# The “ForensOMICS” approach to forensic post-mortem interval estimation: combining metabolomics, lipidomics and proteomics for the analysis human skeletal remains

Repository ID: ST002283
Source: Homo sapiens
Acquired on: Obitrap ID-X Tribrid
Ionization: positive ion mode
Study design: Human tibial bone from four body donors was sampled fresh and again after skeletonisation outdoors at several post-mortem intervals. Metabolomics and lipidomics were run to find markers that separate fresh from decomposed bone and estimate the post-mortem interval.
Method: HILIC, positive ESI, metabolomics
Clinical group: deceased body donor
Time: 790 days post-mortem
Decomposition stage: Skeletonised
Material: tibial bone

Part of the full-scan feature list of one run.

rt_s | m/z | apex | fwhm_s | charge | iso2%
195 | 924.1366 | 4.3e4 | 6 | - | -
195 | 228.1334 | 2.7e5 | 5 | - | -
195 | 128.1429 | 2.3e5 | 5 | - | -
195 | 352.2310 | 1.9e5 | 4 | - | -
195 | 140.0700 | 1.3e5 | 5 | - | -
195 | 342.2115 | 9.4e4 | 7 | - | -
195 | 622.4390 | 6.8e4 | 20 | - | -
195 | 187.1070 | 6.6e4 | 5 | - | -
195 | 327.1652 | 6.4e4 | 18 | - | -
195 | 562.3411 | 5.9e4 | 7 | - | -
195 | 295.1753 | 5.9e4 | 7 | - | -
195 | 286.1864 | 5.8e4 | 3 | - | -
195 | 241.1286 | 5.7e4 | 9 | - | -
195 | 260.1172 | 5.3e4 | 3 | - | -
195 | 350.1678 | 5.0e4 | 5 | - | -
195 | 414.1740 | 4.7e4 | 3 | - | -
195 | 612.4248 | 4.7e4 | 12 | - | -
196 | 259.1755 | 2.4e5 | 4 | - | -
196 | 211.1069 | 2.3e5 | 5 | - | -
196 | 363.1620 | 1.5e5 | 5 | - | -
196 | 196.1073 | 1.3e5 | 4 | - | -
196 | 463.2266 | 8.8e4 | 2 | - | -
196 | 112.0752 | 6.7e4 | 4 | - | -
196 | 272.1707 | 6.6e4 | 4 | - | -
196 | 865.5937 | 5.7e4 | 14 | - | -
196 | 789.6110 | 5.7e4 | 5 | - | -
196 | 584.3548 | 5.4e4 | 8 | - | -
196 | 200.1063 | 4.9e4 | 4 | - | -
196 | 183.1121 | 4.7e4 | 6 | - | -
196 | 280.1264 | 4.5e4 | 13 | - | -
196 | 613.3533 | 4.3e4 | 7 | - | -
196 | 902.6258 | 4.1e4 | 36 | - | -
196 | 298.1567 | 4.0e4 | 3 | - | -
196 | 602.9422 | 3.9e4 | 3 | - | -
196 | 252.0735 | 2.0e5 | 4 | - | -
196 | 279.1581 | 6.1e4 | 21 | - | -
196 | 297.2413 | 5.0e4 | 28 | - | -
196 | 280.0957 | 4.0e4 | 15 | - | -
197 | 436.1794 | 7.5e4 | 5 | - | -
197 | 414.1975 | 5.0e4 | 3 | - | -
198 | 297.1533 | 2.2e5 | 6 | - | -
198 | 314.1799 | 1.9e5 | 6 | - | -
198 | 338.1312 | 1.1e5 | 6 | - | -
198 | 132.1014 | 9.1e4 | 5 | - | -
198 | 215.1211 | 8.8e4 | 5 | - | -
198 | 316.1492 | 8.5e4 | 6 | - | -
198 | 475.2171 | 6.6e4 | 5 | - | -
198 | 320.1385 | 4.7e4 | 5 | - | -
198 | 494.8103 | 2.2e5 | 3 | - | -
198 | 178.0717 | 1.3e5 | 5 | - | -
198 | 131.0810 | 6.1e4 | 4 | - | -
198 | 528.9050 | 5.2e4 | 5 | - | -
198 | 373.1710 | 4.7e4 | 3 | - | -
198 | 312.1544 | 4.4e4 | 3 | - | -
198 | 143.0810 | 4.3e4 | 5 | - | -
198 | 312.1158 | 4.3e4 | 6 | - | -
199 | 224.0999 | 1.3e5 | 6 | - | -
199 | 243.1807 | 8.6e4 | 5 | - | -
199 | 282.1437 | 8.0e4 | 5 | - | -
199 | 242.1127 | 7.9e4 | 4 | - | -
199 | 306.1438 | 6.4e4 | 5 | - | -
199 | 308.1572 | 6.3e4 | 6 | - | -
199 | 240.2314 | 5.1e4 | 4 | - | -
199 | 351.1636 | 5.1e4 | 4 | - | -
199 | 393.2094 | 5.0e4 | 14 | - | -
199 | 328.1256 | 5.0e4 | 5 | - | -
199 | 197.1277 | 4.4e4 | 6 | - | -
199 | 270.1538 | 4.2e4 | 5 | - | -
199 | 263.1107 | 4.0e4 | 9 | - | -
200 | 253.1274 | 3.0e5 | 5 | - | -
200 | 321.1523 | 2.3e5 | 3 | - | -
200 | 298.1852 | 2.1e5 | 5 | - | -
200 | 777.5417 | 1.9e5 | 12 | - | -
200 | 491.3728 | 1.7e5 | 87 | 1 | -
200 | 264.0946 | 1.3e5 | 4 | - | -
200 | 162.0544 | 1.3e5 | 4 | - | -
200 | 156.1126 | 1.2e5 | 5 | - | -
200 | 721.5046 | 1.1e5 | 21 | - | -
200 | 621.7685 | 9.7e4 | 3 | 3 | -
200 | 173.4614 | 8.8e4 | 12 | - | -
200 | 283.1432 | 8.5e4 | 3 | - | -
200 | 607.7621 | 7.3e4 | 9 | - | -
200 | 190.0968 | 7.0e4 | 4 | - | -
200 | 248.0997 | 6.9e4 | 4 | - | -
200 | 357.2237 | 6.4e4 | 5 | - | -
200 | 637.1122 | 6.3e4 | 10 | - | -
200 | 198.1230 | 5.9e4 | 5 | - | -
200 | 815.0746 | 5.5e4 | 10 | - | -
200 | 646.9684 | 5.4e4 | 17 | - | -
200 | 157.0966 | 5.1e4 | 9 | - | -
200 | 410.2027 | 5.1e4 | 3 | - | -
200 | 287.1705 | 4.8e4 | 7 | - | -
200 | 329.1090 | 4.7e4 | 6 | - | -
200 | 235.1169 | 4.5e4 | 5 | - | -
200 | 757.0333 | 4.5e4 | 18 | - | -
200 | 436.3986 | 4.2e4 | 55 | - | -
200 | 412.2184 | 4.2e4 | 19 | - | -
200 | 226.1178 | 4.2e4 | 5 | - | -
200 | 245.0987 | 4.0e4 | 3 | - | -
200 | 276.1068 | 2.1e5 | 5 | - | -
201 | 298.0888 | 1.9e5 | 4 | - | -
202 | 257.1124 | 3.9e4 | 4 | - | -
202 | 142.1222 | 1.4e5 | 3 | - | -
202 | 355.1605 | 7.9e4 | 7 | - | -
202 | 148.1116 | 7.8e4 | 6 | - | -
202 | 146.1170 | 7.6e4 | 5 | - | -
202 | 222.1482 | 5.1e4 | 5 | - | -
202 | 377.1428 | 4.7e4 | 6 | - | -
202 | 716.4344 | 3.9e4 | 14 | - | -
203 | 128.0701 | 7.2e4 | 5 | - | -
203 | 335.1687 | 4.4e4 | 5 | - | -
204 | 254.1589 | 1.0e5 | 5 | - | -
204 | 455.2605 | 8.2e4 | 6 | - | -
204 | 384.2236 | 7.2e4 | 6 | - | -
204 | 309.1524 | 4.9e4 | 5 | - | -
204 | 672.4080 | 4.1e4 | 10 | - | -
204 | 572.4302 | 1.9e5 | 10 | - | -
204 | 250.1153 | 1.8e5 | 5 | - | -
204 | 102.1273 | 1.8e5 | 5 | - | -
204 | 563.4012 | 1.7e5 | 28 | - | -
204 | 483.3754 | 1.5e5 | 8 | - | -
204 | 185.0914 | 1.4e5 | 21 | - | -
204 | 183.0910 | 1.3e5 | 5 | - | -
204 | 209.1013 | 9.5e4 | 5 | - | -
204 | 268.0895 | 9.4e4 | 5 | - | -
204 | 397.2074 | 8.1e4 | 6 | - | -
204 | 458.2600 | 7.7e4 | 5 | - | -
204 | 252.0947 | 6.6e4 | 6 | - | -
204 | 406.2052 | 6.1e4 | 5 | - | -
204 | 360.2162 | 5.4e4 | 10 | - | -
204 | 230.1743 | 5.1e4 | 8 | - | -
204 | 286.1863 | 5.0e4 | 3 | - | -
204 | 225.0840 | 4.5e4 | 5 | - | -
204 | 550.9187 | 4.4e4 | 11 | - | -
204 | 225.1226 | 4.4e4 | 11 | - | -
204 | 708.5095 | 4.4e4 | 17 | - | -
204 | 537.5337 | 4.3e4 | 38 | - | -
204 | 246.1076 | 4.1e4 | 3 | - | -
205 | 228.1334 | 1.6e5 | 5 | - | -
205 | 924.1368 | 5.9e4 | 7 | - | -
206 | 115.0861 | 1.2e5 | 5 | - | -
206 | 137.1068 | 5.4e4 | 5 | - | -
206 | 144.1014 | 7.3e4 | 5 | - | -
206 | 151.1224 | 5.3e4 | 5 | - | -
206 | 350.1315 | 4.7e4 | 8 | - | -
207 | 328.1492 | 1.1e5 | 6 | - | -
207 | 231.1695 | 9.9e4 | 5 | - | -
207 | 184.1074 | 8.4e4 | 5 | - | -
207 | 174.0543 | 6.1e4 | 5 | - | -
207 | 373.2077 | 4.6e4 | 9 | - | -
207 | 213.1226 | 1.7e5 | 11 | - | -
207 | 272.1596 | 1.7e5 | 6 | - | -
207 | 294.1415 | 1.5e5 | 5 | - | -
207 | 167.0809 | 9.5e4 | 6 | - | -
207 | 139.0861 | 8.7e4 | 6 | - | -
207 | 255.1330 | 6.6e4 | 5 | - | -
208 | 266.1112 | 7.4e4 | 10 | - | -
208 | 171.0758 | 7.1e4 | 5 | - | -
208 | 665.7945 | 4.2e4 | 15 | - | -
208 | 114.0545 | 8.3e4 | 5 | - | -
208 | 287.1592 | 5.8e4 | 5 | - | -
209 | 229.0982 | 1.4e5 | 4 | - | -
209 | 153.0629 | 9.0e4 | 4 | - | -
209 | 131.0810 | 7.7e4 | 6 | - | -
209 | 251.0801 | 7.6e4 | 3 | - | -
209 | 453.3426 | 6.6e4 | 7 | - | -
209 | 265.1173 | 6.3e4 | 6 | - | -
209 | 655.8787 | 5.5e4 | 4 | - | -
209 | 170.0918 | 4.8e4 | 5 | - | -
209 | 169.0577 | 4.3e4 | 3 | - | -
209 | 554.8308 | 4.1e4 | 4 | - | -
210 | 102.0545 | 2.1e5 | 4 | - | -
210 | 282.1438 | 1.7e5 | 5 | - | -
210 | 324.1155 | 1.0e5 | 5 | - | -
210 | 254.1490 | 6.2e4 | 5 | - | -
210 | 227.1019 | 6.0e4 | 5 | - | -
210 | 288.0943 | 4.6e4 | 9 | - | -
210 | 129.1017 | 4.1e4 | 8 | - | -
210 | 246.9765 | 4.0e4 | 5 | - | -
210 | 526.3293 | 2.1e5 | 5 | 1 | -
210 | 321.1523 | 1.2e5 | 5 | - | -
210 | 302.1336 | 1.2e5 | 5 | - | -
210 | 528.3121 | 6.1e4 | 7 | - | -
210 | 651.4537 | 5.8e4 | 8 | - | -
210 | 612.4245 | 5.2e4 | 18 | - | -
210 | 280.0956 | 4.1e4 | 24 | - | -
211 | 384.1873 | 5.7e4 | 5 | - | -
211 | 555.3119 | 5.4e4 | 5 | - | -
211 | 858.0977 | 1.3e5 | 27 | - | -
211 | 314.1699 | 1.0e5 | 10 | - | -
211 | 311.1340 | 5.5e4 | 5 | - | -
211 | 578.7455 | 4.9e4 | 14 | - | -
211 | 888.1086 | 4.5e4 | 20 | - | -
211 | 214.1793 | 4.1e4 | 8 | - | -
212 | 386.2384 | 4.2e4 | 10 | - | -
212 | 365.1427 | 4.1e4 | 4 | - | -
213 | 134.0959 | 7.3e4 | 5 | - | -
213 | 343.1604 | 5.7e4 | 7 | - | -
213 | 612.7592 | 4.1e4 | 12 | - | -
214 | 273.1547 | 9.4e4 | 7 | - | -
